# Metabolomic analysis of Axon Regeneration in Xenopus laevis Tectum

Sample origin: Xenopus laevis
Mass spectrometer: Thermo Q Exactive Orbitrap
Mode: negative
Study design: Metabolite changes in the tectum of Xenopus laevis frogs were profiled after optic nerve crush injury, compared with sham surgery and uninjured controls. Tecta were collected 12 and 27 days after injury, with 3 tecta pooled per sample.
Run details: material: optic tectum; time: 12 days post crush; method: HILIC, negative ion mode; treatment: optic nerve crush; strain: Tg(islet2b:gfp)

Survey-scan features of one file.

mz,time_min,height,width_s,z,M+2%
321.1031,0.57,8.4e3,7,-,-
232.1091,0.57,8.1e3,7,-,-
246.1249,0.57,8.0e3,6,-,-
117.0183,0.57,7.8e3,9,-,-
249.0995,0.57,7.5e3,8,-,-
306.7728,0.57,6.8e3,9,-,-
224.0772,0.57,5.7e3,13,-,-
252.1089,0.57,5.5e3,12,-,-
209.0614,0.57,5.4e3,9,-,-
203.8440,0.57,5.3e3,7,-,-
108.9345,0.57,4.8e3,13,-,-
131.0352,0.57,4.2e3,10,-,-
117.0195,0.57,3.5e3,8,-,-
391.1894,0.59,5.6e4,6,1,-
68.9944,0.59,4.2e4,4,-,-
178.8798,0.59,3.3e4,6,-,-
173.0844,0.59,3.0e4,5,-,-
156.0559,0.59,1.0e4,8,-,-
992.7003,0.59,4.9e3,5,-,-
200.8714,0.59,4.9e3,7,-,-
130.9915,0.59,4.2e3,12,-,-
298.9432,0.60,4.7e4,7,-,-
472.0388,0.60,4.9e3,6,-,-
148.9517,0.64,3.1e4,4,-,-
87.0022,0.64,2.4e4,4,-,-
98.9478,0.64,5.0e3,3,-,-
438.2436,0.66,6.2e3,5,-,-
190.9278,0.67,2.4e4,3,-,-
142.8957,0.69,2.5e4,4,-,-
789.4636,0.69,4.4e3,8,-,-
168.9887,0.71,1.9e4,7,-,-
220.8141,0.71,1.9e4,6,-,-
128.9585,0.71,1.5e4,3,-,-
169.8344,0.71,7.0e3,4,-,-
265.7504,0.71,4.6e3,8,-,-
164.0041,0.73,6.8e4,4,-,-
214.1347,0.73,4.5e4,5,1,-
178.8149,0.73,4.1e4,9,-,-
135.9700,0.73,3.8e4,9,-,-
386.0751,0.73,3.5e4,6,1,-
381.1606,0.73,3.5e4,6,-,-
191.8547,0.73,3.3e4,6,-,-
176.8167,0.73,3.2e4,9,-,-
256.0497,0.73,2.6e4,5,-,-
258.9162,0.73,2.6e4,10,-,-
309.9588,0.73,2.4e4,5,-,-
185.8652,0.73,2.1e4,5,-,-
235.9262,0.73,1.7e4,6,-,-
391.1895,0.73,1.7e4,6,-,-
190.0036,0.73,1.4e4,9,-,-
336.0782,0.73,1.4e4,6,-,-
306.7725,0.73,1.3e4,13,-,-
82.9529,0.73,1.2e4,9,-,-
228.9940,0.73,1.1e4,6,-,-
118.0036,0.73,1.1e4,6,-,-
181.8994,0.73,1.1e4,9,-,-
383.1576,0.73,1.0e4,5,-,-
152.9246,0.73,1.0e4,7,-,-
345.1838,0.73,9.5e3,7,-,-
161.8750,0.73,9.3e3,6,-,-
216.8768,0.73,9.0e3,10,-,-
169.8732,0.73,8.7e3,14,-,-
222.0802,0.73,8.4e3,6,-,-
232.1091,0.73,7.6e3,8,-,-
321.1032,0.73,6.9e3,5,-,-
143.8642,0.73,6.1e3,9,-,-
246.1249,0.73,5.8e3,6,-,-
277.1308,0.73,5.7e3,4,-,-
236.0960,0.73,5.6e3,13,-,-
311.9559,0.73,5.0e3,4,-,-
240.8553,0.73,5.0e3,8,-,-
326.9040,0.73,4.9e3,5,-,-
116.9275,0.73,4.7e3,13,-,-
217.8654,0.73,3.3e3,10,-,-
159.8687,0.74,7.3e4,5,-,-
180.9725,0.74,6.1e4,5,-,-
148.0065,0.74,5.8e4,5,-,-
191.0000,0.74,5.6e4,10,-,-
189.9311,0.74,5.0e4,6,-,-
186.1032,0.74,4.7e4,5,-,-
248.9606,0.74,3.6e4,5,-,-
200.1189,0.74,3.4e4,7,1,-
173.0845,0.74,2.5e4,5,-,-
214.8797,0.74,2.2e4,9,-,-
316.9483,0.74,2.1e4,5,-,-
328.1283,0.74,1.5e4,7,-,-
125.8981,0.74,1.5e4,7,-,-
264.9347,0.74,1.1e4,6,-,-
300.0969,0.74,1.1e4,6,-,-
156.0559,0.74,1.0e4,5,-,-
314.1127,0.74,1.0e4,8,-,-
250.1118,0.74,9.9e3,9,-,-
418.0814,0.74,8.7e3,6,-,-
102.9555,0.74,8.5e3,9,-,-
260.0990,0.74,7.7e3,6,-,-
187.0050,0.74,6.1e3,8,-,-
224.9709,0.74,3.1e3,19,-,-
227.7938,0.76,7.2e4,9,-,-
193.8151,0.76,5.6e4,8,-,-
137.0082,0.76,4.8e4,4,-,-
336.8592,0.76,3.8e4,9,-,-
182.8961,0.76,3.7e4,8,-,-
136.9089,0.76,3.5e4,7,-,-
68.9945,0.76,3.2e4,9,-,-
326.8304,0.76,2.6e4,7,-,-
132.8642,0.76,2.3e4,8,-,-
206.0125,0.76,2.2e4,10,-,-
128.8771,0.76,2.0e4,6,-,-
125.8992,0.76,1.9e4,8,-,-
197.8894,0.76,1.8e4,7,-,-
316.8014,0.76,1.6e4,14,-,-
312.7315,0.76,1.5e4,9,-,-
159.8779,0.76,1.4e4,7,-,-
138.9059,0.76,1.3e4,9,-,-
229.7909,0.76,1.2e4,6,-,-
141.8672,0.76,1.1e4,7,-,-
180.8117,0.76,1.1e4,7,-,-
325.8334,0.76,1.1e4,18,-,-
145.9408,0.76,1.1e4,12,-,-
171.8704,0.76,1.0e4,8,-,-
148.9517,0.76,1.0e4,9,-,-
267.7483,0.76,1.0e4,8,-,-
386.8418,0.76,9.6e3,5,-,-
335.8624,0.76,9.6e3,8,-,-
352.0731,0.76,9.1e3,5,-,-
260.1407,0.76,7.7e3,6,-,-
225.8972,0.76,7.4e3,9,-,-
271.1362,0.76,7.1e3,7,-,-
191.9284,0.76,7.0e3,13,-,-
162.9021,0.76,6.7e3,6,-,-
156.8719,0.76,6.2e3,7,-,-
119.9459,0.76,5.8e3,12,-,-
87.7221,0.76,5.3e3,6,-,-
287.0783,0.76,5.3e3,8,-,-
182.8099,0.76,4.7e3,8,-,-
150.0023,0.76,4.7e3,6,-,-
87.7237,0.76,3.6e3,4,-,-
124.9540,0.76,3.3e3,9,-,-
187.0414,0.78,7.2e4,4,1,-
287.7467,0.78,4.0e4,4,-,-
289.7438,0.78,3.6e4,4,-,-
126.9040,0.78,3.6e4,4,-,-
325.1845,0.78,3.0e4,12,1,-
316.7393,0.78,3.0e4,4,-,-
311.1689,0.78,2.2e4,10,-,-
291.7408,0.78,1.5e4,4,-,-
297.1532,0.78,1.3e4,6,-,-
318.7375,0.78,1.2e4,4,-,-
339.2002,0.78,1.0e4,19,-,-
182.9962,0.78,5.8e3,4,-,-
172.9098,0.78,5.5e3,5,-,-
594.3228,0.80,2.6e4,6,-,-
186.0450,0.80,2.5e4,9,-,-
438.2437,0.80,1.7e4,5,-,-
498.2803,0.80,1.2e4,5,-,-
210.8837,0.80,1.0e4,6,-,-
318.7985,0.80,7.6e3,9,-,-
222.8037,0.80,7.2e3,8,-,-
269.7463,0.80,7.1e3,8,-,-
160.8680,0.80,5.5e3,9,-,-
315.7344,0.80,5.0e3,6,-,-
201.8213,0.80,4.9e3,7,-,-
192.9322,0.80,4.2e3,12,-,-
255.7707,0.81,7.1e4,5,-,-
253.7728,0.81,6.4e4,6,-,-
257.7681,0.81,3.9e4,6,-,-
236.7587,0.81,2.0e4,9,-,-
226.9782,0.81,1.3e4,5,-,-
121.9120,0.81,1.1e4,7,-,-
218.8169,0.83,7.1e4,6,-,-
220.8140,0.83,6.8e4,6,-,-
148.0065,0.83,6.4e4,8,-,-
234.7615,0.83,5.7e4,8,-,-
209.8334,0.83,5.3e4,7,-,-
191.8546,0.83,5.2e4,4,-,-
265.1481,0.83,4.6e4,7,1,-
248.9606,0.83,4.5e4,4,-,-
185.8651,0.83,3.7e4,4,-,-
189.9311,0.83,3.7e4,4,-,-
257.8193,0.83,3.3e4,6,-,-
200.8050,0.83,3.0e4,7,-,-
185.8448,0.83,2.8e4,7,-,-
129.9748,0.83,2.7e4,5,-,-
196.9465,0.83,2.5e4,6,-,-
255.8222,0.83,2.5e4,7,-,-
174.8642,0.83,2.5e4,7,-,-
87.0022,0.83,2.1e4,4,-,-
188.9327,0.83,2.1e4,12,-,-
231.9316,0.83,2.1e4,7,-,-
222.8111,0.83,2.0e4,7,-,-
316.9482,0.83,1.8e4,4,-,-
168.8747,0.83,1.8e4,7,-,-
248.8872,0.83,1.8e4,10,-,-
179.9022,0.83,1.8e4,12,-,-
308.7697,0.83,1.4e4,10,-,-
264.9347,0.83,1.3e4,5,-,-
204.7911,0.83,1.3e4,8,-,-
215.0730,0.83,1.3e4,10,-,-
159.8661,0.83,1.2e4,3,-,-
259.8163,0.83,1.1e4,7,-,-
